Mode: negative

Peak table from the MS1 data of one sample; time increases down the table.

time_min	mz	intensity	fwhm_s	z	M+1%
8.87	368.089	1.4e5	9	-	-
8.87	145.032	1.2e5	12	-	-
8.87	227.202	1.1e5	25	-	-
8.87	147.021	1.0e5	10	-	-
8.87	381.085	9.9e4	15	-	-
8.87	348.075	9.9e4	13	1	12
8.87	666.115	9.3e4	10	-	-
8.87	235.046	8.8e4	21	-	-
8.87	230.987	7.0e4	15	-	-
8.87	487.095	5.6e4	9	-	-
8.87	399.096	4.9e4	12	-	-
8.87	410.076	4.7e4	4	-	-
8.87	222.999	4.4e4	7	-	-
8.87	352.042	4.4e4	3	-	-
8.87	379.102	4.3e4	13	-	-
8.90	380.065	1.2e5	15	-	-
8.90	413.075	9.4e4	12	-	-
8.90	157.087	9.2e4	22	-	-
8.90	333.046	6.1e4	21	-	-
8.90	130.993	5.4e4	6	-	-
8.90	245.008	4.9e4	3	-	-
8.90	397.061	4.5e4	7	-	-
8.92	331.556	7.9e4	11	-	-
8.92	269.014	5.7e4	13	-	-
8.92	304.068	2.5e5	30	1	18
8.92	378.099	2.3e5	12	-	-
8.92	135.025	2.1e5	7	-	-
8.92	145.024	1.9e5	12	-	-
8.92	167.045	1.7e5	13	-	-
8.92	135.072	1.6e5	13	-	-
8.92	113.036	1.3e5	25	-	-
8.92	229.000	1.2e5	12	-	-
8.92	137.025	9.9e4	21	-	-
8.92	100.004	9.5e4	15	-	-
8.92	145.027	8.0e4	10	-	-
8.92	397.044	7.4e4	10	-	-
8.92	237.125	7.4e4	7	-	-
8.92	375.078	6.4e4	7	-	-
8.92	87.045	6.1e4	6	-	-
8.92	227.016	6.1e4	6	-	-
8.92	412.092	4.9e4	12	-	-
8.92	357.058	4.8e4	12	-	-
8.92	317.050	4.8e4	9	-	-
8.92	289.045	4.5e4	6	-	-
8.92	294.994	4.3e4	12	-	-
8.94	364.058	2.0e5	13	-	-
8.94	382.068	1.7e5	13	-	-
8.94	293.041	4.2e4	7	-	-
8.95	383.065	5.7e5	13	1	13
8.95	144.967	4.1e5	10	-	-
8.95	165.020	3.1e5	31	-	-
8.95	199.805	1.7e5	15	-	-
8.95	130.999	1.5e5	27	-	-
8.95	133.015	1.5e5	21	-	-
8.95	215.033	1.5e5	15	-	-
8.95	171.139	1.4e5	12	-	-
8.95	381.032	1.4e5	13	-	-
8.95	222.992	1.3e5	9	-	-
8.95	115.040	1.2e5	18	-	-
8.95	162.839	1.2e5	9	-	-
8.95	91.022	1.1e5	25	-	-
8.95	351.022	8.7e4	5	-	-
8.95	134.866	8.4e4	7	-	-
8.95	339.047	8.1e4	9	-	-
8.95	115.077	7.7e4	16	-	-
8.95	229.036	5.0e4	4	-	-
8.95	101.061	4.9e4	9	-	-
8.95	399.042	4.7e4	10	-	-
8.95	369.032	4.4e4	7	-	-
8.97	144.969	4.9e5	12	-	-
8.97	76.970	2.0e5	31	-	-
8.97	382.081	1.8e5	12	1	20
8.97	172.026	1.7e5	15	-	-
8.97	95.980	1.3e5	25	-	-
8.97	384.051	9.8e4	15	-	-
8.97	118.999	9.4e4	21	-	-
8.97	144.998	9.0e4	13	-	-
8.97	379.033	8.6e4	12	-	-
8.97	211.035	8.2e4	7	-	-
8.97	405.030	8.1e4	18	-	-
8.97	202.973	7.9e4	13	-	-
8.97	142.015	7.9e4	18	-	-
8.97	185.082	6.3e4	10	-	-
8.97	249.062	5.7e4	4	-	-
8.97	364.070	5.7e4	13	-	-
8.97	408.084	5.0e4	7	-	-
8.97	297.023	4.9e4	12	-	-
8.97	158.010	4.4e4	6	-	-
9.00	351.074	2.1e5	10	-	-
9.00	334.059	1.8e5	17	1	24
9.00	84.009	1.5e5	27	-	-
9.00	88.988	1.5e5	13	-	-
9.00	381.049	1.2e5	15	1	8
9.00	380.049	8.8e4	10	-	-
9.00	441.051	5.9e4	15	-	-
9.00	425.087	4.7e4	13	-	-
9.00	344.044	4.7e4	7	-	-
9.00	495.081	4.5e4	13	-	-
9.00	425.074	4.4e4	12	-	-
9.00	361.040	4.4e4	15	-	-
